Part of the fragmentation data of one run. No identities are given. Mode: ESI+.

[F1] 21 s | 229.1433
83.0990:4 111.0774:8 129.0635:37 141.1451:4 147.0733:42 183.0123:3 193.1133:13 196.9601:5 211.0932:100 211.8259:4

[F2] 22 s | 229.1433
83.0896:5 111.0660:6 129.0659:34 141.0710:4 147.0534:45 193.0868:11 196.9521:5 211.0973:100

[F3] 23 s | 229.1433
111.1188:8 129.1006:36 141.1195:3 147.0959:44 183.0599:3 193.1491:12 197.0706:6 211.1519:100 211.7748:3

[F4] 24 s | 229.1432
83.1057:4 111.0882:7 129.0824:34 141.0935:3 147.1015:41 193.1127:12 196.9856:5 211.1274:100

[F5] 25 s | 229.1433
83.1028:4 101.0963:3 111.0795:7 129.0571:36 141.0999:4 147.0815:42 193.0932:13 196.9701:4 211.0838:100

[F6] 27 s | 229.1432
111.1454:6 129.1333:37 141.1486:4 147.1078:45 193.1736:11 197.0510:5 211.1762:100

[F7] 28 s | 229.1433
83.1145:5 111.0863:7 129.0453:36 141.0996:5 147.0491:42 193.0931:13 196.9912:6 211.1583:100

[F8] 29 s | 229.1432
111.0765:7 129.0738:38 141.1826:4 147.0863:40 193.1205:13 196.9915:7 211.1190:100

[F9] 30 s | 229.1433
111.1137:5 129.0855:33 141.1028:4 147.0840:44 193.1592:11 197.0365:5 211.1469:100

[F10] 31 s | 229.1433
111.0557:8 129.0892:34 141.1236:5 147.0419:40 193.0957:12 196.9732:5 211.1268:100

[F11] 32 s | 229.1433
111.0806:6 129.0587:33 141.1642:4 147.0527:38 193.1071:12 196.9522:6 211.0749:100

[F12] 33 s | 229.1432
83.0988:4 111.0970:6 129.0746:33 141.1172:5 147.0846:41 193.0933:12 197.0050:5 211.1460:100

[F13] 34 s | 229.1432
129.0835:34 141.1437:4 147.1110:42 193.1397:12 197.0272:5 211.1891:100

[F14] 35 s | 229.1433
83.0832:4 101.1368:3 111.0653:6 129.0440:35 141.1029:5 147.0357:38 193.0953:12 196.9908:5 211.1165:100

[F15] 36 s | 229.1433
111.0874:6 129.0886:33 141.1492:5 147.0815:39 193.1402:12 196.9789:5 211.1644:100

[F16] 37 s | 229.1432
83.1101:5 101.1374:3 111.1043:7 129.0810:35 141.0979:4 147.0920:41 183.0407:3 193.1579:13 196.9988:6 211.1437:100

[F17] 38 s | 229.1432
83.1193:4 111.0837:7 129.0677:36 141.0835:5 147.0148:42 193.0961:13 197.0478:5 211.1086:100

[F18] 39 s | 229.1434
83.1134:4 111.0804:7 129.0733:34 141.1341:5 147.0755:40 193.1250:13 196.9641:5 211.1443:100

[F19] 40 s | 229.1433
83.1035:5 111.0716:7 129.0527:36 141.0872:5 147.0247:45 193.0942:13 196.9480:5 211.0973:100 211.7820:3

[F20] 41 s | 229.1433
111.0689:7 129.0835:37 141.1329:5 147.0820:44 193.1277:11 197.0647:6 211.1361:100

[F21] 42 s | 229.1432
83.0842:6 111.0424:7 129.0424:39 141.0524:4 147.0300:41 193.1060:14 197.0105:6 211.0826:100 211.7974:4

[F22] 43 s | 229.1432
111.0551:7 129.0306:34 141.0767:4 147.0522:45 193.1052:12 196.9737:5 211.1232:100

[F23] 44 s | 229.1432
111.0546:7 129.0685:33 141.0807:5 147.0608:41 193.0826:12 197.0082:6 211.1267:100

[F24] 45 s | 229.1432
111.1319:7 129.0893:35 141.0947:5 147.0908:43 193.1320:11 197.0141:5 211.1610:100

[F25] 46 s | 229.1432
83.0989:5 111.0945:7 129.0284:35 141.0606:5 147.0281:42 193.0748:11 196.9832:6 211.1200:100

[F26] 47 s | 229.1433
111.0765:6 129.0876:36 141.1086:4 147.0648:43 193.1380:12 197.0116:5 211.1073:100

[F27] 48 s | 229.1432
83.0990:5 111.0977:7 129.1029:33 141.1262:4 147.0885:40 193.1545:12 197.0526:4 211.1381:100

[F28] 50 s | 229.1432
83.1111:4 111.0704:6 129.0712:36 141.1602:4 147.0846:41 193.1060:14 197.0466:5 211.1220:100

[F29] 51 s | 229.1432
111.1021:6 129.1155:36 141.1434:4 147.1111:41 193.1366:13 197.0171:4 211.1803:100

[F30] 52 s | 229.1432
83.1037:4 111.0609:6 129.0752:32 141.0970:5 147.0715:39 193.1125:11 196.9420:5 211.1276:100

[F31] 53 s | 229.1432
83.0995:4 111.1124:7 129.0866:38 147.0923:41 193.1325:12 197.0031:5 211.1262:100

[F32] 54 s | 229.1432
111.0887:7 129.0899:37 141.0878:4 147.1073:44 193.1421:13 197.0230:4 211.1625:100

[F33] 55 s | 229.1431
83.0751:5 111.0768:6 129.0350:36 141.0832:5 147.0476:41 193.0700:12 196.9395:5 211.1089:100

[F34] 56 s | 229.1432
83.0872:5 111.0965:7 129.0573:35 141.0909:5 147.0601:47 193.1156:10 197.0182:5 211.1143:100 211.7736:4

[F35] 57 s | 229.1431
83.0916:4 111.0544:6 129.0617:37 141.0417:4 147.0771:42 193.1027:13 196.9322:5 211.1226:100

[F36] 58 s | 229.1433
83.1119:4 111.0760:7 129.0897:36 141.1276:4 147.0707:41 193.1054:13 197.1059:4 211.1371:100

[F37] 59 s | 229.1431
83.1089:5 101.1181:3 111.0936:7 129.0854:35 141.1051:5 147.0832:40 193.1114:12 197.0446:5 211.1577:100

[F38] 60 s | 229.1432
83.1166:5 111.0587:6 129.0454:35 141.0715:5 147.0329:44 193.0888:15 196.9938:4 211.0742:100

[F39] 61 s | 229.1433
83.1108:4 111.1103:6 129.0790:34 141.1078:5 147.0791:41 193.0960:12 197.0671:4 211.1110:100

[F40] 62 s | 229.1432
111.0655:6 129.0357:30 141.1089:4 147.0631:39 193.1010:12 196.9652:5 211.1305:100

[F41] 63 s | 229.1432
83.0679:4 111.0661:7 129.0502:34 141.0795:5 147.0307:44 193.1151:13 196.9969:5 211.1104:100

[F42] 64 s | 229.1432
83.0780:4 111.0853:7 129.0886:37 141.1026:5 147.0611:40 193.1003:12 197.0661:4 211.1361:100

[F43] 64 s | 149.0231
93.0909:4 107.0856:8 117.0216:12 121.0531:100 131.0421:17

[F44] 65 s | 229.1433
83.0905:4 111.0909:7 129.0737:36 141.0816:4 147.0522:39 182.9637:3 193.1236:12 196.9651:5 211.1197:100

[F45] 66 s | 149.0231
93.0987:3 117.0184:13 121.0392:100 131.0509:17

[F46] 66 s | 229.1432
111.1364:7 129.1158:37 141.1601:4 147.0954:42 193.1838:14 196.9960:5 211.1765:100

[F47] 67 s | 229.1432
83.0882:4 111.0527:7 129.0612:33 141.0940:5 147.0297:42 183.0363:3 193.0751:13 197.0417:5 211.0912:100

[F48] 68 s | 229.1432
83.1172:5 111.0867:6 129.0821:35 141.1006:4 147.0468:39 193.1230:12 196.9780:4 211.1068:100

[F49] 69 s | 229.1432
83.0871:4 101.1208:3 111.0789:8 129.0757:35 141.0556:5 147.0769:40 193.1023:13 196.9825:5 211.1170:100

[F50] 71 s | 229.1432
111.0792:6 129.0941:38 141.1411:5 147.0858:44 193.1234:12 197.0816:5 211.1248:100

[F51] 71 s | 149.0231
107.1127:9 117.0061:15 121.0596:100 131.0960:21

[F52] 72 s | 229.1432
111.1241:6 129.0878:36 141.1307:5 147.0858:43 193.1599:13 196.9999:4 211.1694:100

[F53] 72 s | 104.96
73.0414:13 75.1069:3 77.0587:5 86.1161:12 86.9941:100

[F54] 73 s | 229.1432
111.1305:7 129.0874:34 141.1076:4 147.0889:39 193.0985:12 197.0071:5 211.1343:100

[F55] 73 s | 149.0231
93.0867:6 107.0935:8 117.0196:13 121.0376:100 131.0444:20

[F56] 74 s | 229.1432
83.1020:5 101.0858:3 111.0776:6 129.0686:32 141.1466:5 147.0448:37 193.0887:12 196.9846:4 211.0973:100

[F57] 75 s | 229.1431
83.0913:5 111.0983:6 129.0765:35 141.1042:4 147.0900:39 193.1085:11 197.0222:5 211.1277:100

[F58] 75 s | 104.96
75.0260:3 77.0846:3 86.9874:100 88.0068:4 89.0648:4

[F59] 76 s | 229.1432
83.1193:4 111.0363:6 129.0455:33 141.1036:4 147.0437:43 193.0741:12 197.0577:4 211.0806:100

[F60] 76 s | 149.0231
93.0868:5 105.0894:4 107.0976:6 117.0418:16 121.0440:100 131.0454:24

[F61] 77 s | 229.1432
101.1274:3 111.0851:7 129.0686:35 141.0782:4 147.0611:42 193.0930:13 197.0041:5 211.0945:100

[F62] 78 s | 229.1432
111.0994:7 129.0814:36 141.1006:4 147.0784:40 193.1395:12 197.0397:4 211.1222:100

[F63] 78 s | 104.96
58.0746:18 73.0774:14 75.0427:3 86.9802:100 88.0853:4

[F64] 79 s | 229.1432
83.1125:4 111.0686:7 129.0992:36 141.0846:4 147.0814:42 193.1027:13 197.0341:4 211.1427:100

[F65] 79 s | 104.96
73.0491:16 77.0757:3 87.0095:100

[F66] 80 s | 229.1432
111.0678:7 129.1073:34 141.1190:4 147.0723:38 193.1151:11 197.0125:4 211.1427:100

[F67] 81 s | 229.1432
111.0652:6 129.0606:34 141.1253:4 147.0775:40 193.0998:12 196.9905:4 211.1200:100

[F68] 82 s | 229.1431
111.1072:7 129.0848:35 147.0854:42 193.1448:13 197.0387:5 211.1440:100

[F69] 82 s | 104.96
58.0630:15 73.0570:14 75.0908:6 77.0526:5 86.0475:14 87.0008:100 91.0848:4

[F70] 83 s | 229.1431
83.1145:5 111.0471:6 129.0742:34 141.1104:4 147.0490:44 193.1124:11 196.9721:4 211.1232:100

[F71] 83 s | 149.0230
93.0890:6 105.0077:3 107.0765:8 117.1027:12 121.0527:100 130.9913:25

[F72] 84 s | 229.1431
83.0933:4 111.0756:5 129.0657:33 141.0802:5 147.0554:40 193.1013:13 196.9670:4 211.0803:100

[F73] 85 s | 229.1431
83.0851:5 111.0666:7 129.0678:36 141.0949:4 147.0713:43 193.1214:12 196.9932:5 211.1087:100

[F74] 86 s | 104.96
58.0758:13 73.0028:14 75.1057:4 76.0875:4 77.0041:5 86.0981:10 86.9470:100

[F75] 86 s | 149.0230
105.0788:4 107.1182:8 117.0050:12 121.0579:100 131.0668:27

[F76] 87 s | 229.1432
83.0638:4 111.0515:6 129.0201:34 141.0411:4 147.0421:42 193.0821:13 197.0029:4 211.1039:100

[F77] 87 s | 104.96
58.0529:15 75.0602:4 86.1183:13 86.9870:100 87.9639:3 89.0886:6

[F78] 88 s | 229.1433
83.1004:4 111.0958:7 129.0674:34 141.1251:4 147.0782:38 193.1418:11 197.0008:4 211.1110:100

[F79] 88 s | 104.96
58.0449:13 73.0296:15 75.0446:4 77.0666:3 86.9796:100

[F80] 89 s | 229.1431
83.0991:5 111.0976:7 129.0394:36 141.0664:5 147.0113:40 182.9688:6 193.1071:12 196.9653:3 211.1290:100

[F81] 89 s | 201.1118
101.1181:5 111.1015:31 129.0823:97 147.0818:7 155.0558:4 157.0287:5 169.0270:12 173.1465:3 183.1031:100

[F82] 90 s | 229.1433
111.0729:7 129.1105:35 141.0554:5 147.0728:38 183.0063:36 184.9746:5 193.0987:12 196.9698:7 200.9945:4 211.0996:100

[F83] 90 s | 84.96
57.0619:100 59.0444:3

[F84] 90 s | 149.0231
84.9931:5 93.1059:3 103.0296:4 107.0941:5 116.9882:100 121.0211:37 130.9671:27

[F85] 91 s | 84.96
55.0439:30 56.0737:27 64.0141:8 67.0340:100 69.0400:20 73.0998:11

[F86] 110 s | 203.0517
80.9439:4 82.9649:6 113.1026:6 129.1525:74 143.0468:100 185.1274:14

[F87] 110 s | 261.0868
84.0992:3 100.1069:3 131.1297:29 153.1368:11 155.1060:7 157.1303:100 174.0117:31 177.0881:6 181.1351:5 202.8731:4 243.0685:10

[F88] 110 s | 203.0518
83.0565:5 113.1320:10 143.0800:100 156.9693:4 185.1546:17

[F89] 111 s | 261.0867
84.1105:4 131.0858:32 153.0675:11 155.1322:7 157.1013:100 158.1852:5 174.0084:34 177.0568:8 181.2093:6 217.0941:3 243.0467:12

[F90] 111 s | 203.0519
143.1814:100 185.1528:20

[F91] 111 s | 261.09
84.0513:3 112.1091:3 131.1688:28 153.1726:11 155.1420:6 157.1255:100 158.1059:5 174.0155:31 177.1045:4 181.0681:5 217.0743:4 243.1014:9

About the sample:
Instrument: LTQ Orbitrap Velos (Thermo Scientific)
Run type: pooled QC
Title: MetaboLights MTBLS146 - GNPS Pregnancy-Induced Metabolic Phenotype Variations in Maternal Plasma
